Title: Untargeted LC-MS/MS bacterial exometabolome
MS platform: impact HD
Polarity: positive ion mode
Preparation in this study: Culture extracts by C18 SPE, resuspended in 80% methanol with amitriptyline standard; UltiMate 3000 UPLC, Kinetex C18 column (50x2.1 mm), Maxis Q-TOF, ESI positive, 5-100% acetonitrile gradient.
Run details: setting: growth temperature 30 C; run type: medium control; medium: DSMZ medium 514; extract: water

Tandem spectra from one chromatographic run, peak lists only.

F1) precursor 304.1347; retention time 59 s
69.9765 [79] | 70.0140 [71] | 72.0300 [105] | 73.9732 [128] | 84.0326 [58] | 86.0114 [82] | 86.0492 [1000] | 87.0525 [68] | 99.0116 [86] | 114.0502 [63] | 116.0296 [134] | 127.0129 [176] | 127.9971 [134] | 129.0662 [48] | 132.0280 [243] | 132.0647 [692] | 143.0826 [563] | 145.0252 [447] | 155.0129 [52] | 159.0798 [289] | 173.0237 [122] | 189.0956 [185]

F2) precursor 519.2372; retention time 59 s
86.0494 [653] | 117.0254 [88] | 127.0112 [165] | 129.0650 [80] | 143.0822 [155] | 145.0261 [517] | 147.0413 [351] | 173.0243 [674] | 188.0424 [104] | 198.0601 [223] | 216.0738 [155] | 226.0604 [110] | 229.0936 [74] | 230.1285 [63] | 244.0719 [336] | 258.1240 [217] | 262.0837 [1000] | 263.0844 [97] | 286.1212 [79] | 375.1775 [210] | 450.1520 [138] | 519.2413 [69]

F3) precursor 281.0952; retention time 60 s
87.9927 [40] | 91.0077 [42] | 98.9310 [98] | 103.0106 [66] | 116.9462 [64] | 120.0409 [1000] | 121.0446 [64] | 130.0271 [66] | 131.0115 [37] | 134.9608 [54] | 144.0448 [67] | 146.0252 [79] | 166.0552 [98] | 172.0453 [39] | 175.0562 [90] | 182.0312 [36] | 188.0420 [117] | 200.0429 [110]

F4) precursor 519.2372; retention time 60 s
86.0490 [595] | 90.0091 [88] | 117.0262 [73] | 127.0118 [143] | 143.0831 [155] | 145.0252 [495] | 147.0417 [336] | 171.0814 [91] | 173.0244 [554] | 174.0282 [70] | 188.0418 [125] | 198.0596 [185] | 226.0576 [92] | 229.0938 [97] | 230.1264 [85] | 244.0711 [298] | 258.1240 [141] | 262.0835 [1000] | 263.0866 [109] | 286.1213 [90] | 375.1779 [137] | 450.1544 [112]

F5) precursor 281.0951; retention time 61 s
87.9909 [34] | 91.0076 [43] | 98.9311 [122] | 103.0106 [67] | 116.9451 [138] | 120.0408 [1000] | 121.0444 [78] | 130.0273 [42] | 131.0099 [37] | 134.9594 [85] | 144.0450 [72] | 146.0254 [135] | 152.9721 [34] | 166.0545 [123] | 172.0459 [51] | 175.0574 [70] | 188.0419 [171] | 200.0447 [59]

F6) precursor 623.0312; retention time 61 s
289.9255 [44] | 331.9390 [79] | 351.9474 [57] | 393.9604 [111] | 413.9671 [96] | 415.9620 [82] | 455.9782 [95] | 457.9781 [48] | 475.9872 [146] | 477.9833 [279] | 540.0033 [752] | 541.0033 [75] | 558.0137 [256] | 623.0315 [1000]

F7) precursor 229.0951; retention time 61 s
70.0131 [378] | 72.0291 [546] | 83.9966 [844] | 84.0324 [61] | 85.0003 [129] | 86.0489 [822] | 87.0513 [50] | 98.9282 [49] | 104.9874 [82] | 116.0302 [1000] | 129.0718 [60] | 130.0582 [49] | 138.0560 [182] | 155.0825 [94] | 158.9427 [48] | 183.0861 [60]

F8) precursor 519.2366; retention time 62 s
86.0488 [651] | 90.0097 [80] | 127.0109 [217] | 143.0838 [105] | 145.0253 [501] | 147.0416 [395] | 173.0253 [778] | 174.0289 [84] | 188.0425 [143] | 198.0608 [173] | 216.0724 [133] | 226.0575 [74] | 229.0951 [111] | 230.1269 [85] | 244.0718 [315] | 258.1260 [181] | 262.0835 [1000] | 263.0864 [148] | 286.1240 [120] | 375.1747 [223] | 450.1542 [96] | 501.2260 [115]

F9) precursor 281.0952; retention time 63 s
84.0356 [40] | 91.0086 [42] | 98.9311 [271] | 103.0119 [54] | 116.9452 [195] | 118.0243 [40] | 120.0409 [1000] | 121.0448 [82] | 130.0271 [53] | 131.0125 [43] | 134.9601 [111] | 144.0464 [96] | 146.0250 [242] | 152.9716 [55] | 159.0579 [39] | 166.0545 [115] | 170.0298 [48] | 172.0427 [41] | 175.0556 [59] | 188.0413 [240] | 200.0434 [52] | 235.0858 [48]

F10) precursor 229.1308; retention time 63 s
69.0189 [54] | 70.0141 [197] | 72.0299 [405] | 83.9962 [589] | 84.0319 [66] | 85.0015 [52] | 86.0491 [721] | 91.0086 [48] | 98.9326 [53] | 116.0294 [1000] | 117.0281 [64] | 118.0448 [62] | 127.0475 [54] | 132.0638 [54] | 138.0585 [66] | 138.9912 [50] | 141.0649 [68] | 149.0230 [62] | 150.9330 [46] | 167.0654 [46] | 175.0888 [59] | 183.0844 [66]

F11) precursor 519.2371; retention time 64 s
86.0491 [587] | 90.0087 [75] | 117.0243 [95] | 127.0126 [192] | 143.0826 [151] | 145.0259 [520] | 147.0428 [281] | 171.0823 [72] | 173.0254 [533] | 188.0442 [113] | 189.0602 [92] | 198.0607 [207] | 216.0733 [109] | 226.0604 [97] | 229.0936 [110] | 244.0719 [332] | 258.1246 [174] | 262.0837 [1000] | 263.0869 [137] | 286.1220 [102] | 375.1763 [204] | 519.2397 [83]

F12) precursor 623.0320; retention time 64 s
289.9248 [39] | 331.9406 [77] | 351.9474 [52] | 353.9427 [42] | 393.9604 [143] | 413.9705 [103] | 415.9643 [107] | 455.9793 [128] | 475.9877 [178] | 477.9833 [307] | 540.0026 [830] | 541.0056 [90] | 558.0146 [274] | 623.0320 [1000]

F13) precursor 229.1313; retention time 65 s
70.0130 [169] | 72.0290 [305] | 83.9974 [554] | 84.0327 [85] | 84.9950 [56] | 86.0492 [681] | 87.0520 [45] | 102.9642 [57] | 104.9895 [73] | 110.0283 [44] | 116.0300 [1000] | 117.0316 [49] | 118.0455 [119] | 130.0323 [53] | 130.0613 [56] | 138.0574 [140] | 140.0498 [45] | 175.0889 [43] | 181.0686 [63] | 183.0832 [58]

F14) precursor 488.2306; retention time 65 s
70.0137 [54] | 86.0124 [345] | 86.0496 [125] | 129.0645 [73] | 130.0136 [37] | 143.0470 [188] | 143.0824 [219] | 145.0251 [37] | 148.0256 [92] | 155.0460 [41] | 159.0452 [49] | 169.0300 [46] | 171.0456 [338] | 171.0822 [38] | 187.0431 [90] | 188.0430 [54] | 189.0584 [170] | 205.0565 [268] | 245.0918 [41] | 300.1020 [36] | 318.1143 [1000] | 319.1178 [146]

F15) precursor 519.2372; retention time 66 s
86.0490 [573] | 127.0116 [206] | 143.0822 [113] | 145.0258 [539] | 147.0409 [365] | 155.0487 [77] | 171.0823 [102] | 173.0246 [693] | 188.0417 [75] | 189.0557 [76] | 198.0603 [164] | 216.0715 [82] | 226.0574 [84] | 240.1116 [84] | 244.0719 [263] | 258.1257 [159] | 262.0826 [1000] | 263.0869 [116] | 286.1228 [120] | 375.1780 [130] | 430.1859 [97] | 519.2360 [80]

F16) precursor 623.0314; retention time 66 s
289.9249 [45] | 331.9396 [53] | 351.9459 [50] | 393.9604 [150] | 413.9668 [104] | 415.9646 [92] | 455.9801 [121] | 457.9769 [41] | 475.9867 [143] | 477.9829 [267] | 540.0032 [853] | 541.0046 [75] | 558.0145 [263] | 623.0317 [1000]

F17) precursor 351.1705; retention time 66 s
70.0132 [81] | 86.0131 [454] | 86.0495 [306] | 102.0112 [99] | 115.0455 [66] | 120.0407 [236] | 136.0400 [117] | 141.0305 [71] | 143.0468 [183] | 143.0826 [1000] | 144.0858 [68] | 159.0433 [175] | 171.0455 [282] | 173.0980 [83] | 177.0729 [102] | 187.0424 [156] | 215.0873 [281] | 232.1172 [144] | 266.1110 [383] | 269.1035 [84] | 326.1318 [68] | 343.1600 [77]

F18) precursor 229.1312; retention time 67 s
69.0166 [89] | 70.0133 [472] | 72.0301 [208] | 83.9970 [643] | 84.0341 [133] | 86.0488 [639] | 104.9914 [84] | 116.0301 [1000] | 118.0457 [158] | 138.0544 [44] | 149.0278 [82] | 173.9509 [44] | 183.0859 [60] | 184.0847 [51]

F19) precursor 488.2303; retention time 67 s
86.0122 [264] | 86.0491 [85] | 102.0100 [39] | 127.0478 [32] | 129.0650 [69] | 130.0118 [41] | 143.0462 [266] | 143.0827 [232] | 148.0246 [65] | 171.0455 [370] | 171.0823 [71] | 187.0419 [112] | 187.0800 [31] | 189.0594 [130] | 205.0552 [199] | 245.0907 [31] | 300.1049 [52] | 318.1146 [1000] | 319.1180 [147]

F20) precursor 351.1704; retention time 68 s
70.0135 [83] | 86.0124 [574] | 86.0493 [418] | 102.0118 [83] | 112.0454 [87] | 120.0413 [213] | 136.0392 [128] | 141.0289 [92] | 143.0453 [263] | 143.0820 [1000] | 144.0862 [96] | 159.0427 [174] | 171.0450 [410] | 172.0502 [96] | 173.0984 [91] | 187.0437 [132] | 215.0887 [347] | 232.1163 [183] | 266.1107 [607] | 300.1037 [132] | 326.1319 [108] | 344.1449 [95]

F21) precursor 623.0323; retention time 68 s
331.9385 [78] | 351.9471 [57] | 393.9623 [173] | 413.9684 [100] | 415.9650 [107] | 455.9813 [125] | 457.9785 [52] | 475.9872 [169] | 477.9827 [277] | 540.0029 [791] | 541.0063 [101] | 558.0137 [265] | 623.0317 [1000]

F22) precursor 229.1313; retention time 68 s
69.0202 [79] | 70.0148 [397] | 72.0306 [55] | 83.9959 [235] | 84.0320 [187] | 84.9991 [56] | 86.0490 [633] | 98.9289 [48] | 116.0293 [1000] | 118.0474 [46] | 134.9606 [49] | 161.0069 [43] | 168.0423 [35] | 183.0853 [137]

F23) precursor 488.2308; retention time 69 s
86.0128 [306] | 86.0482 [94] | 102.0104 [30] | 130.0119 [32] | 143.0457 [239] | 143.0822 [226] | 148.0258 [77] | 159.0438 [39] | 171.0457 [398] | 187.0433 [71] | 189.0593 [172] | 205.0559 [244] | 206.0611 [32] | 300.1032 [38] | 318.1147 [1000] | 319.1179 [130] | 486.2523 [30]

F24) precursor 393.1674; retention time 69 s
86.0127 [259] | 120.0406 [604] | 121.0437 [70] | 148.9872 [68] | 171.0452 [50] | 177.0717 [185] | 189.0587 [1000] | 190.0614 [76] | 329.1460 [35]

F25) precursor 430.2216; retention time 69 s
70.0136 [97] | 86.0118 [149] | 86.0487 [179] | 102.0122 [63] | 127.0482 [583] | 128.0525 [63] | 129.0303 [45] | 143.0828 [122] | 145.0247 [75] | 145.0627 [48] | 149.0257 [43] | 155.0481 [821] | 159.0459 [67] | 171.0453 [108] | 171.0817 [56] | 173.0259 [44] | 183.1196 [111] | 187.0791 [61] | 189.0589 [1000] | 190.0606 [94] | 240.1465 [63] | 286.1192 [59]

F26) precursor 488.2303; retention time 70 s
86.0127 [376] | 86.0489 [69] | 129.0641 [34] | 143.0463 [281] | 143.0820 [198] | 144.0481 [37] | 148.0267 [83] | 159.0449 [32] | 171.0455 [436] | 187.0429 [42] | 189.0592 [141] | 205.0555 [238] | 300.1034 [59] | 318.1149 [1000] | 319.1169 [182]

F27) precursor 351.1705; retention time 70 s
86.0128 [370] | 86.0493 [417] | 112.0444 [58] | 115.0458 [105] | 120.0407 [176] | 129.0648 [62] | 136.0394 [63] | 141.0306 [59] | 143.0461 [187] | 143.0827 [1000] | 144.0869 [109] | 159.0429 [213] | 171.0454 [349] | 171.0823 [56] | 173.0615 [120] | 187.0414 [96] | 209.0645 [75] | 215.0889 [393] | 232.1176 [204] | 266.1108 [583] | 300.1028 [138] | 326.1316 [73]

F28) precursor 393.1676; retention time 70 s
86.0125 [287] | 110.0295 [32] | 120.0409 [537] | 121.0442 [59] | 143.0449 [36] | 148.9899 [73] | 177.0721 [277] | 189.0585 [1000] | 190.0619 [56]

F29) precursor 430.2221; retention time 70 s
70.0134 [127] | 83.9974 [48] | 86.0128 [164] | 86.0489 [259] | 102.0098 [44] | 127.0476 [585] | 128.0506 [55] | 129.0269 [45] | 143.0819 [153] | 155.0481 [849] | 156.0508 [52] | 159.0450 [102] | 171.0450 [74] | 173.0253 [42] | 183.1196 [84] | 187.0801 [46] | 189.0587 [1000] | 190.0621 [50] | 240.1485 [36] | 244.1083 [53] | 247.0889 [40] | 268.1473 [71]

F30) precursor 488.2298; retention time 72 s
86.0126 [414] | 86.0492 [73] | 129.0638 [42] | 130.0108 [31] | 143.0462 [356] | 143.0826 [181] | 148.0259 [98] | 171.0453 [474] | 172.0475 [36] | 187.0422 [74] | 189.0590 [165] | 205.0552 [233] | 300.1037 [36] | 318.1147 [1000] | 319.1183 [187]

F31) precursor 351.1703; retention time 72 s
86.0130 [457] | 86.0490 [473] | 112.0451 [75] | 115.0454 [121] | 120.0410 [99] | 143.0459 [204] | 143.0828 [1000] | 144.0872 [77] | 159.0450 [152] | 171.0449 [338] | 171.0825 [73] | 172.0476 [112] | 173.0626 [156] | 177.0724 [71] | 187.0406 [109] | 215.0885 [322] | 232.1189 [152] | 251.0918 [70] | 266.1113 [531] | 272.1064 [101] | 300.1068 [112] | 326.1324 [142]

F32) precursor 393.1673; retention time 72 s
86.0129 [362] | 120.0411 [496] | 121.0450 [75] | 148.9890 [45] | 177.0718 [205] | 178.0773 [34] | 189.0590 [1000] | 190.0615 [76]

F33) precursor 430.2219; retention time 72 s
70.0134 [60] | 86.0124 [256] | 86.0485 [217] | 116.0299 [68] | 127.0481 [485] | 129.0273 [65] | 129.0632 [48] | 141.0281 [45] | 143.0833 [101] | 145.0274 [54] | 155.0485 [774] | 156.0513 [123] | 159.0414 [59] | 171.0471 [58] | 173.0257 [97] | 183.1215 [83] | 187.0461 [66] | 187.0773 [95] | 189.0587 [1000] | 190.0653 [62] | 201.0983 [54] | 240.1486 [48]

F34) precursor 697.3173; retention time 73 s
127.0479 [433] | 155.0479 [390] | 171.0453 [86] | 189.0630 [61] | 199.0815 [65] | 227.0792 [145] | 250.0983 [97] | 268.1105 [228] | 284.1059 [77] | 325.1349 [94] | 373.1617 [268] | 374.1628 [68] | 397.1674 [87] | 414.1900 [130] | 430.1867 [60] | 511.2457 [208] | 543.2357 [391] | 544.2411 [89] | 551.2411 [100] | 608.2673 [94] | 640.2951 [181] | 697.3190 [1000]

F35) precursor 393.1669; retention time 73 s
86.0123 [383] | 120.0409 [693] | 121.0460 [35] | 148.9885 [55] | 171.0461 [31] | 177.0726 [235] | 189.0586 [1000] | 190.0606 [108]

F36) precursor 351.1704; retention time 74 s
86.0131 [389] | 86.0488 [410] | 112.0455 [78] | 115.0454 [79] | 120.0419 [158] | 127.0470 [101] | 141.0290 [73] | 143.0462 [288] | 143.0824 [1000] | 144.0884 [68] | 159.0432 [166] | 171.0455 [343] | 172.0768 [89] | 173.0607 [74] | 177.0727 [70] | 187.0439 [162] | 215.0887 [280] | 232.1176 [244] | 251.0914 [83] | 266.1110 [620] | 300.1004 [110] | 326.1308 [83]

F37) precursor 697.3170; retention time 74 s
70.0126 [60] | 127.0479 [505] | 155.0481 [534] | 171.0466 [66] | 189.0578 [81] | 227.0804 [71] | 244.1062 [67] | 268.1083 [154] | 276.1028 [59] | 325.1352 [103] | 373.1626 [285] | 374.1664 [110] | 414.1917 [103] | 422.1952 [66] | 511.2519 [106] | 543.2380 [436] | 544.2398 [106] | 551.2444 [105] | 622.0273 [61] | 640.2909 [202] | 641.2989 [60] | 697.3183 [1000]

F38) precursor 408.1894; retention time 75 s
70.0142 [123] | 84.0313 [110] | 118.0464 [139] | 120.0403 [144] | 127.0477 [127] | 129.0639 [418] | 141.0313 [94] | 145.0244 [532] | 173.0247 [1000] | 174.0239 [90] | 177.0716 [105] | 186.0952 [392] | 198.0582 [99] | 199.0438 [171] | 216.0738 [109] | 235.0868 [102] | 244.0706 [130] | 283.1603 [299] | 287.1376 [182] | 290.1172 [101] | 301.1362 [112] | 398.1934 [178]

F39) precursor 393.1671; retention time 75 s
86.0128 [299] | 120.0408 [542] | 121.0440 [49] | 148.9891 [56] | 177.0725 [233] | 189.0587 [1000] | 190.0624 [86]

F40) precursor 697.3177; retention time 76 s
70.0132 [53] | 127.0480 [494] | 128.0525 [58] | 155.0480 [486] | 156.0514 [69] | 171.0456 [56] | 189.0589 [80] | 227.0794 [114] | 244.1080 [64] | 268.1066 [127] | 325.1397 [72] | 373.1625 [292] | 397.1646 [79] | 414.1894 [87] | 430.1908 [79] | 511.2487 [110] | 543.2386 [398] | 551.2416 [91] | 640.2946 [202] | 641.2987 [63] | 679.3095 [73] | 697.3170 [1000]

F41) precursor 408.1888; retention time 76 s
102.0142 [113] | 120.0408 [261] | 127.0475 [112] | 129.0647 [550] | 136.0388 [139] | 145.0256 [495] | 155.0474 [120] | 172.0762 [96] | 173.0244 [1000] | 174.0314 [98] | 175.0753 [108] | 186.0949 [285] | 199.0445 [188] | 216.0746 [89] | 230.0694 [79] | 235.0863 [150] | 244.0722 [117] | 283.1608 [291] | 287.1397 [88] | 290.1175 [123] | 380.1823 [88] | 398.1951 [119]

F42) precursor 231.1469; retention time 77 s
70.0133 [381] | 72.0302 [1000] | 84.0340 [102] | 86.0490 [864] | 112.0442 [39] | 116.0303 [907] | 116.9447 [40] | 117.0336 [99] | 130.9249 [72] | 132.9211 [73] | 136.0189 [40] | 142.9174 [56] | 148.9372 [50] | 150.9344 [171] | 150.9731 [40] | 166.9499 [97] | 168.9470 [76]

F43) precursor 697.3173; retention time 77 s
127.0484 [380] | 155.0481 [353] | 156.0499 [56] | 199.0782 [56] | 227.0768 [77] | 250.0968 [115] | 268.1099 [137] | 284.1066 [69] | 318.1132 [56] | 325.1347 [68] | 373.1608 [243] | 374.1657 [78] | 397.1611 [57] | 511.2496 [77] | 543.2385 [385] | 544.2419 [108] | 551.2415 [121] | 608.2639 [57] | 640.2927 [206] | 641.2991 [72] | 679.3112 [52] | 697.3184 [1000]

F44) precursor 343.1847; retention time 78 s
70.0139 [192] | 72.0303 [43] | 86.0131 [39] | 86.0481 [87] | 104.9908 [143] | 110.0304 [38] | 127.0482 [1000] | 128.0501 [37] | 129.0669 [46] | 143.0816 [51] | 155.0484 [741] | 156.0515 [67] | 163.0452 [108] | 183.1183 [88] | 184.1229 [32] | 189.0949 [49] | 211.1138 [32] | 221.0699 [34] | 226.0956 [36] | 239.1166 [44] | 268.1455 [42] | 286.1550 [73]

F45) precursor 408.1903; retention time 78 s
70.0140 [116] | 120.0411 [271] | 127.0111 [90] | 127.0487 [98] | 129.0641 [517] | 130.0683 [91] | 145.0257 [456] | 173.0246 [1000] | 174.0284 [136] | 186.0948 [316] | 189.0608 [99] | 199.0454 [146] | 226.0945 [89] | 235.0852 [160] | 244.0752 [89] | 244.1101 [143] | 255.1243 [97] | 283.1610 [99] | 287.1424 [89] | 301.1342 [114] | 368.1197 [100] | 398.1960 [198]

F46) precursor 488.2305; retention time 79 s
86.0128 [334] | 86.0494 [52] | 143.0464 [279] | 143.0824 [178] | 148.0257 [69] | 171.0458 [369] | 172.0486 [34] | 187.0427 [40] | 189.0588 [76] | 205.0555 [219] | 300.1029 [47] | 318.1151 [1000] | 319.1190 [154]

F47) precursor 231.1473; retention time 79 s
69.0209 [52] | 70.0139 [417] | 70.9064 [61] | 72.0291 [792] | 84.9907 [57] | 86.0488 [679] | 90.9013 [60] | 98.9363 [89] | 116.0305 [1000] | 116.9448 [59] | 117.0295 [68] | 132.9199 [212] | 141.0649 [148] | 142.9205 [58] | 143.0816 [61] | 148.9383 [120] | 150.9339 [267] | 166.9529 [49] | 168.9491 [77] | 192.9352 [64] | 214.9984 [63] | 229.1084 [49]

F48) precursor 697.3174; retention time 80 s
127.0487 [414] | 155.0479 [382] | 171.0462 [78] | 189.0589 [90] | 227.0798 [95] | 250.0959 [65] | 268.1094 [119] | 284.1044 [43] | 318.1151 [100] | 373.1622 [321] | 374.1645 [44] | 397.1649 [64] | 430.1848 [43] | 454.1917 [43] | 511.2506 [56] | 543.2383 [348] | 544.2445 [122] | 551.2430 [90] | 608.2691 [47] | 640.2934 [190] | 641.2972 [83] | 697.3173 [1000]

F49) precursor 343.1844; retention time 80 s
70.0137 [263] | 72.0317 [39] | 83.9947 [62] | 86.0112 [68] | 86.0494 [126] | 104.9893 [132] | 127.0481 [1000] | 128.0488 [67] | 129.0651 [43] | 143.0486 [35] | 143.0848 [43] | 155.0475 [691] | 155.0845 [37] | 156.0463 [38] | 163.0430 [167] | 183.1205 [144] | 203.0563 [42] | 211.0808 [34] | 211.1193 [40] | 214.1025 [36] | 240.0849 [38] | 286.1612 [85]

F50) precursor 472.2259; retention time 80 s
101.0254 [235] | 127.0480 [296] | 129.0275 [222] | 129.0655 [254] | 145.0238 [238] | 155.0486 [541] | 169.0653 [218] | 171.0452 [266] | 173.0249 [385] | 173.0607 [1000] | 186.0945 [147] | 187.0804 [443] | 189.0597 [215] | 226.0954 [228] | 244.0710 [212] | 244.1065 [357] | 254.1294 [175] | 283.1588 [360] | 286.1223 [342] | 315.1508 [257] | 325.1709 [148] | 372.1764 [218]

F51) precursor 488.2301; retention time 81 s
86.0126 [366] | 86.0489 [48] | 143.0460 [304] | 143.0825 [189] | 148.0259 [75] | 171.0457 [372] | 187.0431 [42] | 189.0586 [64] | 205.0557 [230] | 300.1019 [49] | 318.1147 [1000] | 319.1185 [167]

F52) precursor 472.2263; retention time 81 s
70.0148 [122] | 101.0267 [186] | 127.0463 [253] | 129.0285 [215] | 129.0642 [323] | 141.0669 [162] | 145.0249 [222] | 155.0491 [343] | 169.0662 [139] | 169.1023 [125] | 171.0441 [163] | 173.0249 [335] | 173.0616 [1000] | 186.0965 [143] | 187.0795 [427] | 226.0932 [261] | 244.0704 [132] | 244.1073 [391] | 283.1586 [362] | 286.1219 [439] | 315.1510 [246] | 372.1809 [124]

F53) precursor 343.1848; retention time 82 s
70.0136 [327] | 83.9962 [92] | 84.0327 [72] | 86.0477 [65] | 104.9913 [120] | 109.0625 [36] | 112.0473 [44] | 116.0313 [48] | 127.0481 [1000] | 128.0524 [47] | 129.0625 [61] | 155.0487 [619] | 156.0503 [54] | 163.0427 [149] | 170.0294 [36] | 171.0434 [44] | 183.1206 [147] | 189.0915 [45] | 196.0111 [37] | 197.1000 [45] | 234.0748 [44] | 303.0672 [61]

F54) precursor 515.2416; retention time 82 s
70.0151 [156] | 86.0123 [149] | 86.0482 [295] | 127.0474 [309] | 143.0447 [141] | 145.0247 [231] | 147.0416 [137] | 155.0474 [562] | 171.0458 [272] | 173.0257 [344] | 189.0602 [169] | 215.1142 [1000] | 244.0702 [126] | 244.1064 [279] | 258.1225 [157] | 262.0844 [156] | 272.1432 [375] | 315.1623 [143] | 343.1586 [147] | 373.1620 [126] | 485.2397 [163] | 513.2366 [405]

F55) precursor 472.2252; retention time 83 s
101.0277 [192] | 127.0479 [350] | 129.0268 [425] | 129.0644 [293] | 141.0656 [314] | 145.0258 [329] | 155.0474 [511] | 169.0675 [215] | 169.1021 [170] | 171.0444 [275] | 173.0252 [555] | 173.0612 [835] | 186.0969 [357] | 187.0791 [1000] | 189.0607 [175] | 244.0717 [181] | 244.1076 [703] | 283.1580 [465] | 286.1237 [330] | 315.1513 [340] | 372.1730 [177] | 398.1941 [253]

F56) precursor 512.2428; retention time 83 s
70.0135 [40] | 86.0143 [36] | 127.0495 [49] | 136.0394 [49] | 155.0474 [132] | 169.0664 [31] | 171.0450 [54] | 189.0594 [52] | 215.1135 [277] | 244.1074 [130] | 260.1049 [49] | 272.1406 [128] | 315.1559 [32] | 318.1147 [55] | 343.1581 [94] | 381.1642 [392] | 381.6688 [30] | 382.1669 [82] | 485.2433 [33] | 510.2128 [1000]

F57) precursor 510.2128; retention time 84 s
70.0142 [71] | 86.0134 [73] | 127.0483 [38] | 129.0633 [49] | 141.0675 [51] | 143.0469 [53] | 155.0479 [63] | 169.0684 [62] | 171.0455 [73] | 189.0563 [45] | 215.1152 [79] | 226.0930 [37] | 244.1060 [117] | 272.1432 [40] | 315.1611 [43] | 318.1129 [70] | 324.1365 [58] | 343.1595 [92] | 381.1635 [825] | 382.1701 [141] | 485.2417 [69] | 510.2126 [1000]

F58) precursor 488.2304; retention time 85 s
86.0128 [319] | 86.0492 [43] | 143.0459 [280] | 143.0823 [174] | 148.0256 [69] | 171.0457 [393] | 172.0487 [33] | 187.0428 [35] | 189.0590 [42] | 205.0556 [234] | 300.1028 [45] | 318.1148 [1000] | 319.1182 [167]

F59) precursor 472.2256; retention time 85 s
70.0140 [261] | 101.0262 [323] | 127.0495 [342] | 129.0271 [254] | 129.0644 [398] | 145.0256 [283] | 155.0485 [832] | 169.1027 [194] | 171.0458 [232] | 173.0231 [601] | 173.0617 [903] | 186.0943 [337] | 187.0796 [1000] | 199.0425 [237] | 226.0937 [249] | 244.0737 [297] | 244.1077 [633] | 283.1556 [355] | 284.1597 [190] | 286.1225 [338] | 315.1557 [194] | 398.1948 [356]

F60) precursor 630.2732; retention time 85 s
127.0465 [166] | 155.0477 [708] | 169.1024 [546] | 173.0236 [308] | 189.0575 [201] | 197.1017 [302] | 226.1326 [166] | 227.0783 [146] | 254.1322 [336] | 272.1417 [1000] | 273.1438 [179] | 318.1140 [277] | 329.1683 [574] | 337.1736 [244] | 341.0967 [164] | 356.1338 [141] | 359.1132 [142] | 365.1707 [138] | 456.1671 [155] | 527.2430 [250] | 555.2376 [296] | 630.2737 [328]
